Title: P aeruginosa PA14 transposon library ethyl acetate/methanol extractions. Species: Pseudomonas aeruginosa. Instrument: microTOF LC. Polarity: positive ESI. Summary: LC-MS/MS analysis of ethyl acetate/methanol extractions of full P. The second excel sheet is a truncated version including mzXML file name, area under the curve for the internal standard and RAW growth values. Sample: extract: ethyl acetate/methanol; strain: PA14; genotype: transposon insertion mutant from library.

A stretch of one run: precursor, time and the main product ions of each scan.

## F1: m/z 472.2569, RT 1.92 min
| m/z | rel. int. |
|---|---|
| 454.229 | 53 |
| 229.122 | 43 |
| 209.100 | 56 |
| 208.111 | 100 |
| 201.127 | 24 |
| 183.123 | 22 |
| 181.102 | 39 |
| 180.115 | 29 |
| 102.059 | 21 |
| 84.049 | 27 |

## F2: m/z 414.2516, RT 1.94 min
| m/z | rel. int. |
|---|---|
| 245.136 | 11 |
| 244.132 | 100 |
| 227.105 | 20 |
| 213.128 | 7 |
| 147.080 | 51 |
| 143.122 | 10 |
| 130.052 | 13 |
| 86.099 | 7 |
| 70.067 | 9 |

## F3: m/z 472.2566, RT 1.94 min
| m/z | rel. int. |
|---|---|
| 454.227 | 41 |
| 355.167 | 51 |
| 338.135 | 35 |
| 229.123 | 79 |
| 227.107 | 28 |
| 209.099 | 60 |
| 208.110 | 100 |
| 183.115 | 67 |
| 181.101 | 52 |
| 180.114 | 26 |

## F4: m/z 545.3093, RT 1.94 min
| m/z | rel. int. |
|---|---|
| 245.119 | 11 |
| 244.132 | 37 |
| 230.115 | 100 |
| 227.114 | 12 |
| 215.143 | 38 |
| 213.097 | 24 |
| 203.101 | 13 |
| 169.138 | 9 |
| 141.090 | 10 |
| 119.088 | 12 |

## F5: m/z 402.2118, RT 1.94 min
| m/z | rel. int. |
|---|---|
| 215.143 | 20 |
| 213.133 | 7 |
| 187.076 | 64 |
| 169.077 | 8 |
| 160.078 | 13 |
| 159.079 | 100 |
| 116.076 | 18 |
| 111.084 | 11 |
| 84.082 | 27 |
| 72.083 | 24 |

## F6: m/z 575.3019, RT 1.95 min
| m/z | rel. int. |
|---|---|
| 429.218 | 26 |
| 428.217 | 100 |
| 331.163 | 49 |
| 245.129 | 58 |
| 244.132 | 21 |
| 234.108 | 27 |
| 226.122 | 19 |
| 217.136 | 77 |
| 120.083 | 17 |
| 70.069 | 19 |

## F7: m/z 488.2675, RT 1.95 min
| m/z | rel. int. |
|---|---|
| 342.193 | 25 |
| 341.184 | 100 |
| 245.130 | 58 |
| 244.131 | 95 |
| 229.154 | 23 |
| 227.108 | 21 |
| 217.136 | 79 |
| 147.074 | 32 |
| 120.082 | 18 |
| 115.090 | 21 |

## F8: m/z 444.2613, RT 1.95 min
| m/z | rel. int. |
|---|---|
| 245.126 | 29 |
| 244.133 | 100 |
| 231.103 | 80 |
| 230.117 | 54 |
| 213.116 | 30 |
| 197.133 | 18 |
| 185.098 | 18 |
| 173.124 | 17 |
| 147.079 | 74 |
| 86.095 | 20 |

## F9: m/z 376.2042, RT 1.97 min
| m/z | rel. int. |
|---|---|
| 312.195 | 100 |
| 294.184 | 42 |
| 279.138 | 22 |
| 239.145 | 27 |
| 233.131 | 77 |
| 229.158 | 63 |
| 181.098 | 49 |
| 155.083 | 23 |
| 153.104 | 41 |
| 136.079 | 50 |

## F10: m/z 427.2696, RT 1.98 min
| m/z | rel. int. |
|---|---|
| 314.176 | 68 |
| 296.163 | 10 |
| 249.144 | 8 |
| 229.101 | 9 |
| 217.123 | 100 |
| 212.121 | 8 |
| 183.152 | 35 |
| 155.123 | 12 |
| 130.057 | 11 |
| 70.069 | 14 |

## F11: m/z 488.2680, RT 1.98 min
| m/z | rel. int. |
|---|---|
| 341.185 | 85 |
| 245.132 | 27 |
| 244.132 | 100 |
| 229.159 | 76 |
| 217.135 | 87 |
| 213.132 | 18 |
| 182.046 | 44 |
| 181.092 | 18 |
| 147.081 | 16 |
| 120.082 | 27 |

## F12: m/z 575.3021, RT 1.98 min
| m/z | rel. int. |
|---|---|
| 428.211 | 98 |
| 331.165 | 31 |
| 323.163 | 14 |
| 264.163 | 12 |
| 245.131 | 80 |
| 244.132 | 26 |
| 226.123 | 43 |
| 217.133 | 100 |
| 120.088 | 14 |
| 70.068 | 28 |

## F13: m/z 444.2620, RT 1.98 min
| m/z | rel. int. |
|---|---|
| 245.132 | 11 |
| 244.132 | 100 |
| 231.101 | 30 |
| 230.115 | 9 |
| 227.107 | 32 |
| 185.168 | 8 |
| 173.129 | 26 |
| 147.082 | 26 |
| 86.098 | 11 |
| 70.067 | 12 |

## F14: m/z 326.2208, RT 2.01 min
| m/z | rel. int. |
|---|---|
| 229.153 | 10 |
| 215.137 | 16 |
| 214.127 | 9 |
| 213.128 | 100 |
| 190.036 | 7 |
| 183.154 | 5 |
| 116.071 | 13 |
| 98.063 | 5 |
| 86.093 | 5 |
| 70.069 | 12 |

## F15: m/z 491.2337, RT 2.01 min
| m/z | rel. int. |
|---|---|
| 341.184 | 49 |
| 263.077 | 13 |
| 246.053 | 11 |
| 245.133 | 30 |
| 244.132 | 37 |
| 229.156 | 100 |
| 217.137 | 33 |
| 182.047 | 44 |
| 171.080 | 12 |
| 120.079 | 12 |

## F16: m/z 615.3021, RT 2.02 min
| m/z | rel. int. |
|---|---|
| 369.177 | 19 |
| 351.168 | 14 |
| 248.117 | 12 |
| 247.115 | 100 |
| 240.137 | 11 |
| 222.127 | 7 |
| 195.118 | 6 |
| 181.097 | 9 |
| 150.061 | 10 |
| 129.108 | 12 |

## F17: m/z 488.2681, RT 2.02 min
| m/z | rel. int. |
|---|---|
| 341.187 | 58 |
| 245.130 | 48 |
| 244.133 | 100 |
| 229.159 | 59 |
| 217.137 | 56 |
| 211.151 | 17 |
| 181.100 | 19 |
| 147.078 | 22 |
| 129.071 | 17 |
| 120.082 | 42 |

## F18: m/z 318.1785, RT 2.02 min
| m/z | rel. int. |
|---|---|
| 300.175 | 100 |
| 297.297 | 16 |
| 244.168 | 38 |
| 216.122 | 39 |
| 181.105 | 27 |
| 173.132 | 40 |
| 160.078 | 41 |
| 153.105 | 19 |
| 132.085 | 24 |
| 71.070 | 15 |

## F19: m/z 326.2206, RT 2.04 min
| m/z | rel. int. |
|---|---|
| 229.157 | 12 |
| 215.146 | 14 |
| 214.128 | 29 |
| 213.128 | 100 |
| 190.037 | 15 |
| 183.154 | 16 |
| 172.045 | 13 |
| 116.076 | 11 |
| 86.096 | 9 |
| 70.066 | 8 |

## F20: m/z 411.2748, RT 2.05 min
| m/z | rel. int. |
|---|---|
| 293.151 | 9 |
| 230.115 | 6 |
| 214.130 | 9 |
| 213.128 | 100 |
| 171.151 | 10 |
| 170.118 | 7 |
| 158.013 | 6 |
| 156.056 | 8 |
| 148.032 | 6 |
| 116.072 | 11 |

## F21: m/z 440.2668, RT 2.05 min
| m/z | rel. int. |
|---|---|
| 327.167 | 59 |
| 326.206 | 26 |
| 229.157 | 57 |
| 212.109 | 100 |
| 211.148 | 42 |
| 196.064 | 63 |
| 184.113 | 32 |
| 183.151 | 54 |
| 171.087 | 25 |
| 167.086 | 45 |

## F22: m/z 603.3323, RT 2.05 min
| m/z | rel. int. |
|---|---|
| 407.187 | 8 |
| 360.205 | 9 |
| 326.170 | 8 |
| 308.176 | 7 |
| 261.131 | 9 |
| 245.127 | 11 |
| 244.133 | 100 |
| 233.131 | 12 |
| 197.130 | 13 |
| 147.078 | 8 |

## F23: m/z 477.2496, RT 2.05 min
| m/z | rel. int. |
|---|---|
| 378.130 | 14 |
| 249.098 | 16 |
| 230.158 | 11 |
| 229.157 | 100 |
| 214.058 | 15 |
| 183.152 | 17 |
| 176.080 | 16 |
| 157.097 | 19 |
| 151.068 | 13 |
| 150.057 | 31 |

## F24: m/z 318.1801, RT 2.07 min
| m/z | rel. int. |
|---|---|
| 300.176 | 100 |
| 255.117 | 34 |
| 244.171 | 37 |
| 227.122 | 81 |
| 217.137 | 19 |
| 181.102 | 35 |
| 147.116 | 19 |
| 125.075 | 28 |
| 84.083 | 21 |
| 70.066 | 21 |

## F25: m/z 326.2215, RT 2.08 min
| m/z | rel. int. |
|---|---|
| 229.159 | 7 |
| 215.141 | 6 |
| 214.128 | 17 |
| 213.127 | 100 |
| 211.148 | 3 |
| 190.032 | 4 |
| 183.154 | 10 |
| 116.076 | 14 |
| 86.098 | 5 |
| 70.067 | 14 |

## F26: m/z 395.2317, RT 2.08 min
| m/z | rel. int. |
|---|---|
| 314.171 | 27 |
| 266.130 | 100 |
| 249.103 | 63 |
| 245.117 | 29 |
| 217.120 | 43 |
| 211.146 | 23 |
| 209.097 | 24 |
| 155.096 | 83 |
| 110.074 | 92 |
| 70.067 | 28 |

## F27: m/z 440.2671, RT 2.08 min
| m/z | rel. int. |
|---|---|
| 327.169 | 22 |
| 310.139 | 10 |
| 229.157 | 11 |
| 213.095 | 27 |
| 212.105 | 100 |
| 196.064 | 17 |
| 195.079 | 19 |
| 184.111 | 22 |
| 183.154 | 22 |
| 167.083 | 24 |

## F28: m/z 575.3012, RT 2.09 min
| m/z | rel. int. |
|---|---|
| 428.215 | 78 |
| 331.163 | 68 |
| 245.128 | 61 |
| 244.131 | 16 |
| 234.108 | 15 |
| 226.124 | 17 |
| 217.133 | 100 |
| 215.143 | 21 |
| 198.135 | 19 |
| 120.084 | 24 |

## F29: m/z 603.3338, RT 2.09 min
| m/z | rel. int. |
|---|---|
| 504.246 | 5 |
| 407.189 | 5 |
| 261.125 | 6 |
| 245.136 | 12 |
| 244.132 | 100 |
| 233.132 | 6 |
| 227.108 | 7 |
| 197.131 | 12 |
| 169.137 | 12 |
| 147.078 | 10 |

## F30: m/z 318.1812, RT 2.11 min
| m/z | rel. int. |
|---|---|
| 301.175 | 18 |
| 300.174 | 100 |
| 255.119 | 16 |
| 244.171 | 42 |
| 227.123 | 41 |
| 153.106 | 21 |
| 125.073 | 15 |
| 120.083 | 14 |
| 84.084 | 13 |
| 70.069 | 15 |

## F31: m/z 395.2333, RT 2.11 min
| m/z | rel. int. |
|---|---|
| 314.174 | 22 |
| 267.122 | 26 |
| 266.129 | 81 |
| 249.099 | 43 |
| 248.120 | 27 |
| 245.119 | 34 |
| 217.122 | 50 |
| 156.098 | 22 |
| 155.096 | 100 |
| 110.074 | 80 |

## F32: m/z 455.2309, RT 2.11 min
| m/z | rel. int. |
|---|---|
| 255.101 | 8 |
| 241.081 | 11 |
| 216.146 | 18 |
| 215.143 | 100 |
| 211.139 | 6 |
| 197.136 | 12 |
| 195.081 | 22 |
| 169.135 | 10 |
| 167.085 | 7 |
| 102.059 | 6 |

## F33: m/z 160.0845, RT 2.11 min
| m/z | rel. int. |
|---|---|
| 144.050 | 37 |
| 118.069 | 73 |
| 117.062 | 100 |
| 116.052 | 21 |
| 115.060 | 21 |
| 106.050 | 23 |
| 105.045 | 33 |
| 95.051 | 26 |
| 91.059 | 28 |
| 77.042 | 21 |

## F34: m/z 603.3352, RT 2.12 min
| m/z | rel. int. |
|---|---|
| 504.240 | 5 |
| 360.193 | 7 |
| 245.136 | 13 |
| 244.133 | 100 |
| 233.134 | 7 |
| 227.106 | 6 |
| 197.131 | 16 |
| 169.138 | 8 |
| 147.081 | 15 |
| 136.080 | 7 |

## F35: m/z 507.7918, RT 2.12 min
| m/z | rel. int. |
|---|---|
| 491.236 | 16 |
| 474.217 | 43 |
| 473.229 | 18 |
| 363.177 | 37 |
| 345.169 | 27 |
| 314.177 | 53 |
| 266.127 | 38 |
| 235.120 | 17 |
| 217.120 | 100 |
| 155.097 | 33 |

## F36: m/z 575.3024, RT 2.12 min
| m/z | rel. int. |
|---|---|
| 428.213 | 100 |
| 331.168 | 53 |
| 323.182 | 18 |
| 245.130 | 31 |
| 234.112 | 32 |
| 229.159 | 14 |
| 226.121 | 39 |
| 217.135 | 75 |
| 215.140 | 36 |
| 120.083 | 27 |

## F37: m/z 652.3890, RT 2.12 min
| m/z | rel. int. |
|---|---|
| 634.358 | 15 |
| 339.206 | 24 |
| 322.182 | 11 |
| 321.193 | 10 |
| 315.177 | 16 |
| 314.175 | 100 |
| 276.175 | 11 |
| 217.121 | 30 |
| 208.111 | 17 |
| 183.153 | 8 |

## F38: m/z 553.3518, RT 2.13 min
| m/z | rel. int. |
|---|---|
| 282.220 | 4 |
| 245.134 | 5 |
| 244.131 | 100 |
| 229.163 | 5 |
| 227.108 | 4 |
| 212.152 | 5 |
| 211.142 | 13 |
| 183.150 | 6 |
| 167.082 | 5 |
| 147.080 | 14 |

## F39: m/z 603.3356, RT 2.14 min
| m/z | rel. int. |
|---|---|
| 407.195 | 9 |
| 261.128 | 8 |
| 245.134 | 11 |
| 244.134 | 100 |
| 233.132 | 7 |
| 227.105 | 5 |
| 197.133 | 22 |
| 169.136 | 12 |
| 147.079 | 18 |
| 136.078 | 6 |

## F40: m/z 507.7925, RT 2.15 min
| m/z | rel. int. |
|---|---|
| 474.217 | 33 |
| 473.228 | 26 |
| 363.183 | 53 |
| 345.170 | 26 |
| 314.174 | 81 |
| 266.129 | 54 |
| 237.119 | 20 |
| 235.123 | 20 |
| 217.122 | 100 |
| 110.075 | 24 |

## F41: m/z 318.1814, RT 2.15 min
| m/z | rel. int. |
|---|---|
| 300.175 | 100 |
| 255.121 | 12 |
| 244.164 | 11 |
| 228.129 | 14 |
| 227.120 | 38 |
| 181.099 | 11 |
| 147.117 | 14 |
| 130.075 | 14 |
| 125.073 | 11 |
| 102.095 | 11 |

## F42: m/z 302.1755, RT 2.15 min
| m/z | rel. int. |
|---|---|
| 244.132 | 21 |
| 234.133 | 19 |
| 233.134 | 100 |
| 198.135 | 17 |
| 197.136 | 36 |
| 169.135 | 50 |
| 147.082 | 23 |
| 136.080 | 40 |
| 84.048 | 29 |
| 70.068 | 54 |

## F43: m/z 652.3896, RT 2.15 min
| m/z | rel. int. |
|---|---|
| 634.358 | 11 |
| 339.206 | 17 |
| 322.180 | 10 |
| 321.196 | 8 |
| 315.179 | 13 |
| 314.176 | 100 |
| 226.121 | 6 |
| 217.122 | 29 |
| 208.111 | 16 |
| 181.099 | 7 |

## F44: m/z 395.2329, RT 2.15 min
| m/z | rel. int. |
|---|---|
| 328.146 | 28 |
| 267.126 | 33 |
| 266.131 | 94 |
| 249.102 | 31 |
| 248.117 | 29 |
| 221.102 | 39 |
| 217.122 | 79 |
| 199.107 | 30 |
| 155.096 | 100 |
| 110.074 | 100 |

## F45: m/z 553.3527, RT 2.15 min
| m/z | rel. int. |
|---|---|
| 310.215 | 7 |
| 245.138 | 11 |
| 244.134 | 100 |
| 229.160 | 5 |
| 227.106 | 4 |
| 212.108 | 4 |
| 211.148 | 30 |
| 183.154 | 11 |
| 147.079 | 8 |
| 70.067 | 4 |

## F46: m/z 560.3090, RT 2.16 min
| m/z | rel. int. |
|---|---|
| 330.211 | 4 |
| 245.122 | 8 |
| 232.103 | 7 |
| 231.101 | 55 |
| 218.122 | 11 |
| 217.121 | 100 |
| 204.108 | 4 |
| 203.107 | 36 |
| 199.109 | 4 |
| 185.093 | 6 |

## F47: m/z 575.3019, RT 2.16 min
| m/z | rel. int. |
|---|---|
| 429.216 | 36 |
| 428.217 | 100 |
| 331.164 | 41 |
| 246.135 | 33 |
| 245.133 | 54 |
| 244.128 | 33 |
| 234.119 | 36 |
| 226.124 | 29 |
| 217.131 | 92 |
| 120.084 | 38 |

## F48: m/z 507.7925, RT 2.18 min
| m/z | rel. int. |
|---|---|
| 474.207 | 34 |
| 473.225 | 21 |
| 363.174 | 32 |
| 346.157 | 29 |
| 314.175 | 87 |
| 266.127 | 66 |
| 249.098 | 27 |
| 237.118 | 24 |
| 217.121 | 100 |
| 155.094 | 29 |

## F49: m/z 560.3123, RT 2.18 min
| m/z | rel. int. |
|---|---|
| 330.203 | 8 |
| 245.118 | 7 |
| 232.103 | 6 |
| 231.101 | 75 |
| 218.123 | 8 |
| 217.121 | 100 |
| 203.105 | 32 |
| 185.096 | 4 |
| 140.075 | 3 |
| 86.097 | 4 |

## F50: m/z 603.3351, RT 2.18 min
| m/z | rel. int. |
|---|---|
| 504.247 | 7 |
| 407.192 | 8 |
| 360.189 | 7 |
| 261.127 | 11 |
| 244.133 | 100 |
| 233.131 | 8 |
| 227.105 | 9 |
| 197.130 | 16 |
| 169.137 | 17 |
| 147.078 | 14 |

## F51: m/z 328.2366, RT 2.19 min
| m/z | rel. int. |
|---|---|
| 230.157 | 15 |
| 229.158 | 100 |
| 215.145 | 26 |
| 213.126 | 16 |
| 211.143 | 5 |
| 208.107 | 12 |
| 183.151 | 11 |
| 181.099 | 6 |
| 86.099 | 8 |
| 70.066 | 20 |

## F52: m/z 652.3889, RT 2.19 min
| m/z | rel. int. |
|---|---|
| 339.207 | 27 |
| 322.179 | 17 |
| 321.194 | 12 |
| 315.178 | 18 |
| 314.175 | 100 |
| 276.172 | 11 |
| 226.126 | 11 |
| 217.121 | 40 |
| 209.098 | 10 |
| 208.110 | 23 |

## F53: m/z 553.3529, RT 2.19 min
| m/z | rel. int. |
|---|---|
| 440.254 | 4 |
| 327.169 | 5 |
| 245.133 | 11 |
| 244.132 | 100 |
| 229.157 | 6 |
| 227.105 | 6 |
| 212.107 | 13 |
| 211.147 | 24 |
| 183.152 | 17 |
| 147.078 | 11 |

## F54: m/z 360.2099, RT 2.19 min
| m/z | rel. int. |
|---|---|
| 347.666 | 10 |
| 248.109 | 9 |
| 230.156 | 15 |
| 229.160 | 100 |
| 181.058 | 12 |
| 180.116 | 12 |
| 156.107 | 13 |
| 132.100 | 9 |
| 104.054 | 16 |
| 70.066 | 12 |

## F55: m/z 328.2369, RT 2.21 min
| m/z | rel. int. |
|---|---|
| 230.161 | 18 |
| 229.157 | 100 |
| 216.141 | 11 |
| 215.143 | 53 |
| 213.128 | 11 |
| 208.102 | 7 |
| 183.147 | 20 |
| 146.030 | 10 |
| 86.099 | 10 |
| 70.066 | 24 |

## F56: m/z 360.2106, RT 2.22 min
| m/z | rel. int. |
|---|---|
| 263.135 | 15 |
| 231.092 | 11 |
| 229.157 | 100 |
| 201.118 | 10 |
| 184.111 | 9 |
| 183.156 | 13 |
| 153.106 | 9 |
| 104.058 | 9 |
| 102.052 | 9 |
| 70.068 | 12 |

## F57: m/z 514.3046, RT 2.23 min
| m/z | rel. int. |
|---|---|
| 415.219 | 72 |
| 285.129 | 30 |
| 284.125 | 100 |
| 256.130 | 28 |
| 244.139 | 21 |
| 243.133 | 40 |
| 229.155 | 36 |
| 187.072 | 28 |
| 169.136 | 60 |
| 155.082 | 28 |

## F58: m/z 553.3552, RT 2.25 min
| m/z | rel. int. |
|---|---|
| 310.217 | 5 |
| 245.137 | 13 |
| 244.135 | 100 |
| 227.107 | 5 |
| 211.149 | 25 |
| 197.132 | 3 |
| 183.152 | 15 |
| 169.136 | 3 |
| 147.080 | 15 |
| 70.067 | 4 |

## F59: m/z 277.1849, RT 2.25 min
| m/z | rel. int. |
|---|---|
| 244.138 | 20 |
| 227.105 | 40 |
| 211.147 | 100 |
| 183.152 | 84 |
| 169.135 | 56 |
| 147.084 | 17 |
| 130.052 | 31 |
| 86.100 | 20 |
| 84.047 | 34 |
| 70.068 | 72 |

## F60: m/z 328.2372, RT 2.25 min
| m/z | rel. int. |
|---|---|
| 229.159 | 13 |
| 216.146 | 10 |
| 215.143 | 100 |
| 183.152 | 10 |
| 169.137 | 5 |
| 98.064 | 6 |
| 70.067 | 15 |

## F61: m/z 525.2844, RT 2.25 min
| m/z | rel. int. |
|---|---|
| 255.105 | 7 |
| 245.135 | 7 |
| 244.132 | 100 |
| 233.103 | 10 |
| 231.129 | 7 |
| 227.105 | 12 |
| 226.120 | 7 |
| 213.122 | 7 |
| 211.154 | 15 |
| 147.078 | 13 |

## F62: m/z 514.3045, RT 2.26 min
| m/z | rel. int. |
|---|---|
| 416.225 | 15 |
| 415.220 | 100 |
| 285.130 | 13 |
| 284.127 | 74 |
| 256.136 | 17 |
| 243.139 | 17 |
| 197.130 | 16 |
| 187.075 | 21 |
| 169.136 | 14 |
| 155.085 | 35 |

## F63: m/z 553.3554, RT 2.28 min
| m/z | rel. int. |
|---|---|
| 343.199 | 4 |
| 310.215 | 6 |
| 245.135 | 13 |
| 244.134 | 100 |
| 227.107 | 7 |
| 211.148 | 31 |
| 197.131 | 4 |
| 183.152 | 16 |
| 147.080 | 17 |
| 130.051 | 3 |

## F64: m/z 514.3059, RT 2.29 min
| m/z | rel. int. |
|---|---|
| 416.223 | 24 |
| 415.221 | 100 |
| 383.193 | 16 |
| 284.128 | 97 |
| 256.133 | 21 |
| 243.138 | 35 |
| 197.131 | 27 |
| 187.075 | 19 |
| 169.136 | 21 |
| 155.084 | 51 |

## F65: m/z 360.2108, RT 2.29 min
| m/z | rel. int. |
|---|---|
| 312.195 | 6 |
| 263.140 | 22 |
| 247.126 | 6 |
| 230.160 | 24 |
| 229.157 | 100 |
| 217.137 | 11 |
| 215.082 | 6 |
| 201.115 | 8 |
| 104.058 | 9 |
| 70.065 | 14 |

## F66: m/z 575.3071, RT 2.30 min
| m/z | rel. int. |
|---|---|
| 429.220 | 24 |
| 428.212 | 100 |
| 332.169 | 19 |
| 331.163 | 69 |
| 246.138 | 17 |
| 245.132 | 51 |
| 234.116 | 25 |
| 226.121 | 29 |
| 217.135 | 59 |
| 120.085 | 24 |

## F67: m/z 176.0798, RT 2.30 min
| m/z | rel. int. |
|---|---|
| 162.060 | 3 |
| 160.075 | 11 |
| 159.071 | 100 |
| 158.065 | 9 |
| 130.067 | 20 |
| 128.051 | 4 |
| 120.048 | 9 |
| 92.050 | 3 |

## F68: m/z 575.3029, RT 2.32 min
| m/z | rel. int. |
|---|---|
| 429.216 | 21 |
| 428.217 | 100 |
| 331.165 | 61 |
| 245.131 | 37 |
| 234.113 | 15 |
| 226.121 | 24 |
| 218.140 | 17 |
| 217.137 | 78 |
| 216.100 | 16 |
| 120.085 | 19 |

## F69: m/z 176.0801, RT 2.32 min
| m/z | rel. int. |
|---|---|
| 174.095 | 14 |
| 162.060 | 6 |
| 160.074 | 7 |
| 159.071 | 100 |
| 158.063 | 16 |
| 131.072 | 5 |
| 130.067 | 22 |
| 120.046 | 11 |
| 103.059 | 5 |
| 92.051 | 4 |

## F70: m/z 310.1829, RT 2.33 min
| m/z | rel. int. |
|---|---|
| 300.169 | 19 |
| 244.170 | 100 |
| 226.155 | 40 |
| 217.135 | 36 |
| 147.116 | 38 |
| 130.090 | 26 |
| 120.084 | 27 |
| 104.052 | 26 |
| 84.082 | 10 |
| 70.069 | 34 |

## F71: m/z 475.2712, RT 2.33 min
| m/z | rel. int. |
|---|---|
| 313.164 | 18 |
| 279.138 | 30 |
| 261.125 | 37 |
| 234.129 | 24 |
| 233.134 | 100 |
| 229.162 | 23 |
| 197.133 | 88 |
| 169.140 | 32 |
| 136.080 | 29 |
| 116.073 | 34 |

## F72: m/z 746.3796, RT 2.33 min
| m/z | rel. int. |
|---|---|
| 683.354 | 17 |
| 682.365 | 30 |
| 488.288 | 11 |
| 356.123 | 13 |
| 259.079 | 20 |
| 244.170 | 100 |
| 229.160 | 7 |
| 226.156 | 11 |
| 217.139 | 33 |
| 195.081 | 10 |

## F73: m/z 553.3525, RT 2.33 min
| m/z | rel. int. |
|---|---|
| 325.185 | 25 |
| 309.146 | 19 |
| 244.133 | 69 |
| 230.119 | 29 |
| 229.159 | 100 |
| 213.119 | 29 |
| 212.108 | 43 |
| 211.149 | 28 |
| 195.086 | 18 |
| 147.080 | 19 |

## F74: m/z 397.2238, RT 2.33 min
| m/z | rel. int. |
|---|---|
| 266.129 | 72 |
| 229.157 | 100 |
| 217.119 | 23 |
| 183.152 | 29 |
| 155.095 | 38 |
| 143.119 | 18 |
| 110.075 | 26 |
| 86.099 | 25 |
| 72.084 | 21 |
| 70.069 | 21 |

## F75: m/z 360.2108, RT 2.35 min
| m/z | rel. int. |
|---|---|
| 230.162 | 10 |
| 229.159 | 100 |
| 201.112 | 3 |
| 183.153 | 6 |
| 181.100 | 4 |
| 104.056 | 11 |
| 70.067 | 10 |

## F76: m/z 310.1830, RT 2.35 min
| m/z | rel. int. |
|---|---|
| 245.146 | 23 |
| 244.170 | 100 |
| 226.157 | 33 |
| 217.140 | 50 |
| 147.115 | 52 |
| 130.092 | 17 |
| 120.085 | 37 |
| 104.055 | 15 |
| 84.082 | 22 |
| 70.066 | 15 |

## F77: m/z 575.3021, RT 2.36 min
| m/z | rel. int. |
|---|---|
| 429.215 | 31 |
| 428.215 | 100 |
| 331.163 | 81 |
| 279.142 | 30 |
| 245.133 | 51 |
| 227.106 | 38 |
| 226.125 | 37 |
| 218.136 | 33 |
| 217.136 | 93 |
| 120.085 | 32 |

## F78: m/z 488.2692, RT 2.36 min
| m/z | rel. int. |
|---|---|
| 342.186 | 20 |
| 341.185 | 92 |
| 245.132 | 43 |
| 244.133 | 100 |
| 233.130 | 17 |
| 227.105 | 14 |
| 217.137 | 77 |
| 183.152 | 12 |
| 147.081 | 22 |
| 120.085 | 33 |

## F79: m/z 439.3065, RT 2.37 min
| m/z | rel. int. |
|---|---|
| 327.211 | 12 |
| 326.206 | 46 |
| 229.157 | 85 |
| 213.128 | 47 |
| 212.147 | 13 |
| 211.145 | 100 |
| 185.099 | 10 |
| 184.155 | 12 |
| 183.155 | 46 |
| 167.119 | 13 |

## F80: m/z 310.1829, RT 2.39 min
| m/z | rel. int. |
|---|---|
| 300.173 | 15 |
| 245.162 | 19 |
| 244.170 | 100 |
| 226.161 | 19 |
| 217.137 | 71 |
| 147.117 | 37 |
| 130.090 | 20 |
| 120.085 | 37 |
| 104.057 | 27 |
| 70.067 | 31 |

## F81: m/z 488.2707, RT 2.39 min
| m/z | rel. int. |
|---|---|
| 341.189 | 43 |
| 261.126 | 25 |
| 245.132 | 31 |
| 244.134 | 100 |
| 233.132 | 71 |
| 217.136 | 71 |
| 211.146 | 39 |
| 183.153 | 25 |
| 147.085 | 15 |
| 120.085 | 28 |

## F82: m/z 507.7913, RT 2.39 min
| m/z | rel. int. |
|---|---|
| 474.214 | 40 |
| 363.182 | 49 |
| 314.175 | 57 |
| 283.107 | 37 |
| 266.133 | 35 |
| 255.124 | 30 |
| 246.125 | 30 |
| 227.117 | 40 |
| 217.125 | 100 |
| 181.101 | 65 |

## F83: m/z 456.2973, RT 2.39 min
| m/z | rel. int. |
|---|---|
| 357.218 | 66 |
| 340.197 | 27 |
| 263.143 | 25 |
| 243.138 | 31 |
| 242.153 | 49 |
| 226.122 | 100 |
| 198.127 | 55 |
| 197.132 | 45 |
| 169.134 | 23 |
| 115.091 | 24 |

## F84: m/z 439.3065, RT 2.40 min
| m/z | rel. int. |
|---|---|
| 326.212 | 66 |
| 324.234 | 20 |
| 229.158 | 91 |
| 213.125 | 30 |
| 211.147 | 90 |
| 183.153 | 100 |
| 116.075 | 14 |
| 98.063 | 24 |
| 86.099 | 22 |
| 70.069 | 13 |

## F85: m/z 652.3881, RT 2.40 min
| m/z | rel. int. |
|---|---|
| 634.360 | 11 |
| 427.263 | 8 |
| 339.206 | 14 |
| 322.180 | 16 |
| 321.196 | 8 |
| 315.178 | 11 |
| 314.175 | 100 |
| 226.124 | 9 |
| 217.120 | 33 |
| 208.110 | 11 |

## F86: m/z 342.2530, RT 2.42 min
| m/z | rel. int. |
|---|---|
| 231.161 | 3 |
| 230.164 | 11 |
| 229.160 | 100 |
| 223.111 | 4 |
| 190.119 | 3 |
| 183.154 | 11 |
| 143.100 | 3 |
| 86.099 | 8 |
| 70.068 | 17 |
| 69.069 | 3 |

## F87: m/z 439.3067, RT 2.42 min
| m/z | rel. int. |
|---|---|
| 326.210 | 51 |
| 230.160 | 9 |
| 229.158 | 58 |
| 213.127 | 7 |
| 212.152 | 8 |
| 211.145 | 89 |
| 183.152 | 100 |
| 116.078 | 10 |
| 98.063 | 11 |
| 70.067 | 8 |

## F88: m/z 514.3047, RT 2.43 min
| m/z | rel. int. |
|---|---|
| 230.161 | 13 |
| 229.158 | 100 |
| 187.075 | 11 |
| 159.080 | 9 |

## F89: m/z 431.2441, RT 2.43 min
| m/z | rel. int. |
|---|---|
| 263.139 | 24 |
| 245.134 | 42 |
| 244.170 | 90 |
| 217.137 | 69 |
| 185.104 | 16 |
| 169.099 | 100 |
| 167.083 | 16 |
| 141.106 | 79 |
| 120.082 | 15 |
| 70.069 | 25 |

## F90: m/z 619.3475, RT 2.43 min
| m/z | rel. int. |
|---|---|
| 391.237 | 23 |
| 376.175 | 17 |
| 245.169 | 12 |
| 244.169 | 100 |
| 229.104 | 20 |
| 226.153 | 11 |
| 217.136 | 16 |
| 201.108 | 12 |
| 181.100 | 8 |
| 120.081 | 8 |

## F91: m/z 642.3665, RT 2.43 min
| m/z | rel. int. |
|---|---|
| 473.244 | 17 |
| 472.243 | 50 |
| 455.225 | 14 |
| 375.198 | 14 |
| 355.163 | 26 |
| 227.119 | 28 |
| 226.123 | 100 |
| 217.125 | 16 |
| 157.061 | 16 |
| 102.059 | 19 |

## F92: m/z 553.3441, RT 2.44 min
| m/z | rel. int. |
|---|---|
| 440.259 | 16 |
| 326.181 | 15 |
| 325.186 | 13 |
| 309.149 | 19 |
| 244.131 | 12 |
| 230.154 | 22 |
| 229.159 | 100 |
| 212.106 | 28 |
| 211.145 | 11 |
| 183.151 | 14 |

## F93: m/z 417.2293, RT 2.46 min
| m/z | rel. int. |
|---|---|
| 302.148 | 9 |
| 274.155 | 8 |
| 263.140 | 11 |
| 217.134 | 12 |
| 155.084 | 100 |
| 128.095 | 9 |
| 127.091 | 55 |
| 120.085 | 14 |
| 116.075 | 11 |
| 70.066 | 13 |

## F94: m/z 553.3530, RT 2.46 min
| m/z | rel. int. |
|---|---|
| 440.254 | 13 |
| 326.184 | 8 |
| 325.190 | 27 |
| 309.148 | 19 |
| 267.136 | 9 |
| 229.157 | 100 |
| 212.106 | 37 |
| 211.147 | 21 |
| 183.153 | 23 |
| 167.085 | 8 |

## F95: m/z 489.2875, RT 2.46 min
| m/z | rel. int. |
|---|---|
| 279.137 | 41 |
| 262.126 | 17 |
| 261.127 | 65 |
| 245.131 | 18 |
| 234.138 | 14 |
| 233.132 | 100 |
| 211.148 | 48 |
| 183.153 | 62 |
| 136.078 | 34 |
| 70.068 | 15 |

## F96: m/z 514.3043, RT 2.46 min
| m/z | rel. int. |
|---|---|
| 511.256 | 10 |
| 284.122 | 10 |
| 270.153 | 20 |
| 229.157 | 100 |
| 221.097 | 12 |
| 187.081 | 9 |
| 175.092 | 15 |
| 159.080 | 23 |
| 142.053 | 9 |
| 72.073 | 10 |

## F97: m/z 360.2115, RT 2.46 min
| m/z | rel. int. |
|---|---|
| 263.138 | 8 |
| 229.158 | 100 |
| 217.139 | 15 |
| 215.146 | 10 |
| 213.126 | 12 |
| 212.088 | 7 |
| 201.120 | 8 |
| 181.095 | 9 |
| 120.084 | 7 |
| 86.099 | 21 |

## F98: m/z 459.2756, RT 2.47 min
| m/z | rel. int. |
|---|---|
| 361.189 | 12 |
| 360.193 | 66 |
| 263.142 | 100 |
| 213.161 | 9 |
| 204.914 | 6 |
| 197.128 | 21 |
| 170.139 | 7 |
| 169.138 | 56 |
| 126.056 | 9 |
| 98.067 | 12 |

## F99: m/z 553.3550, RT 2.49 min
| m/z | rel. int. |
|---|---|
| 440.252 | 16 |
| 343.201 | 10 |
| 326.183 | 9 |
| 325.190 | 17 |
| 309.148 | 17 |
| 230.160 | 9 |
| 229.159 | 100 |
| 212.107 | 29 |
| 211.147 | 18 |
| 183.152 | 14 |

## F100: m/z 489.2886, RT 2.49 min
| m/z | rel. int. |
|---|---|
| 279.139 | 35 |
| 261.127 | 59 |
| 233.132 | 100 |
| 212.149 | 10 |
| 211.147 | 76 |
| 183.152 | 62 |
| 136.079 | 44 |
| 116.072 | 10 |
| 86.099 | 11 |
| 70.067 | 11 |
